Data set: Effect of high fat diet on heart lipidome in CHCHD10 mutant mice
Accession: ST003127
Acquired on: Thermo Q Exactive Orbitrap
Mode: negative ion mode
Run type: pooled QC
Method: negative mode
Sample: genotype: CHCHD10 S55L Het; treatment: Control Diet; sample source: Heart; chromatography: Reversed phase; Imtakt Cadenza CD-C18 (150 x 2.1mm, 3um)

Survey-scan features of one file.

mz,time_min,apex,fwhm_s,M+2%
943.5177,6.39,9.5e4,5,-
672.2134,6.39,8.1e4,4,-
537.2559,6.40,6.6e5,8,-
550.2553,6.40,4.4e5,7,-
947.6095,6.40,3.4e5,8,-
713.3509,6.40,1.6e5,6,-
289.0561,6.40,1.4e5,3,-
1065.9925,6.40,1.1e5,8,-
619.3182,6.40,7.1e5,10,-
582.2355,6.40,3.5e5,6,-
650.2225,6.40,1.9e5,6,-
556.3015,6.40,1.0e5,7,-
1109.5999,6.40,9.4e4,5,-
588.2525,6.42,4.7e5,7,-
510.2362,6.42,2.5e5,8,-
512.2332,6.42,1.2e5,6,-
553.2291,6.42,1.1e5,5,-
600.2081,6.42,8.6e4,4,-
362.8750,6.42,8.3e4,5,-
254.0642,6.42,8.1e4,5,-
1266.9815,6.43,1.8e5,13,-
572.2367,6.44,2.0e5,7,-
295.2273,6.45,4.5e5,8,-
395.2466,6.45,2.0e5,6,-
393.2407,6.46,3.1e5,10,-
326.1869,6.46,8.5e4,6,-
608.3562,6.47,3.6e5,7,-
938.6228,6.48,4.5e5,6,23
543.2956,6.48,2.4e5,5,-
960.6046,6.48,2.0e5,7,-
605.2956,6.48,1.8e5,8,-
489.2764,6.48,1.4e5,7,-
664.4187,6.48,1.3e5,7,-
288.2914,6.48,8.9e4,7,-
447.0914,6.50,9.7e5,7,-
570.3152,6.50,5.7e5,8,-
582.3406,6.50,2.9e5,7,-
615.2949,6.50,2.8e5,9,-
637.2855,6.50,1.3e5,7,-
689.2990,6.50,1.2e5,5,-
1013.7282,6.50,9.5e4,5,-
586.2882,6.50,8.2e4,4,-
971.6814,6.51,8.9e5,5,21
401.0857,6.51,5.8e5,7,-
583.3136,6.51,4.1e5,7,-
993.6636,6.51,3.8e5,5,-
621.3115,6.51,3.5e5,8,-
1006.6854,6.51,3.0e5,7,-
931.5789,6.51,2.8e5,7,-
569.2971,6.51,2.7e5,5,-
552.3177,6.51,1.6e5,4,-
672.4221,6.51,1.5e5,5,-
584.3577,6.51,1.5e5,8,-
1166.9881,6.51,1.1e5,10,-
312.1716,6.51,8.4e4,9,-
986.6194,6.52,6.8e5,6,-
563.2712,6.52,4.8e5,8,-
329.0465,6.52,2.8e5,7,-
999.6413,6.52,2.2e5,6,-
439.2727,6.52,1.7e5,6,-
574.3161,6.52,1.5e5,7,-
297.1524,6.52,1.4e5,10,-
626.2650,6.52,1.2e5,5,-
963.6308,6.52,1.2e5,5,-
633.2667,6.52,1.1e5,2,-
953.5598,6.52,1.0e5,7,-
297.2431,6.52,9.9e4,4,-
585.2621,6.53,4.3e5,7,-
576.2705,6.53,3.1e5,9,-
614.2677,6.53,2.9e5,8,-
619.2217,6.53,1.7e5,4,-
957.5933,6.54,7.9e5,5,-
592.3614,6.54,7.1e5,9,-
578.2179,6.54,4.5e5,7,11
979.5749,6.54,3.3e5,4,-
536.2519,6.54,2.0e5,6,-
506.2878,6.54,1.2e5,7,-
608.2509,6.56,2.5e5,8,-
281.2476,6.56,1.4e5,7,-
676.2377,6.56,1.1e5,6,-
504.3085,6.56,9.8e4,4,-
1085.6631,6.58,3.7e5,6,-
1565.9602,6.58,2.5e5,45,-
1094.6508,6.58,1.4e5,8,-
1120.6650,6.58,1.2e5,6,-
1078.6147,6.59,5.9e5,5,-
1100.6017,6.59,5.0e5,7,29
1107.6448,6.59,3.8e5,6,-
562.2541,6.59,2.1e5,8,-
663.2891,6.59,8.1e4,6,-
231.9312,6.60,3.9e5,36,-
592.3234,6.60,2.8e5,6,-
1466.9696,6.60,1.7e5,66,-
684.2979,6.61,6.1e5,10,-
1221.6275,6.61,5.7e5,6,-
683.2798,6.61,3.4e5,7,-
657.2785,6.61,2.5e5,9,-
697.3560,6.61,2.0e5,8,-
701.2456,6.61,1.7e5,5,-
598.2511,6.61,1.7e5,6,-
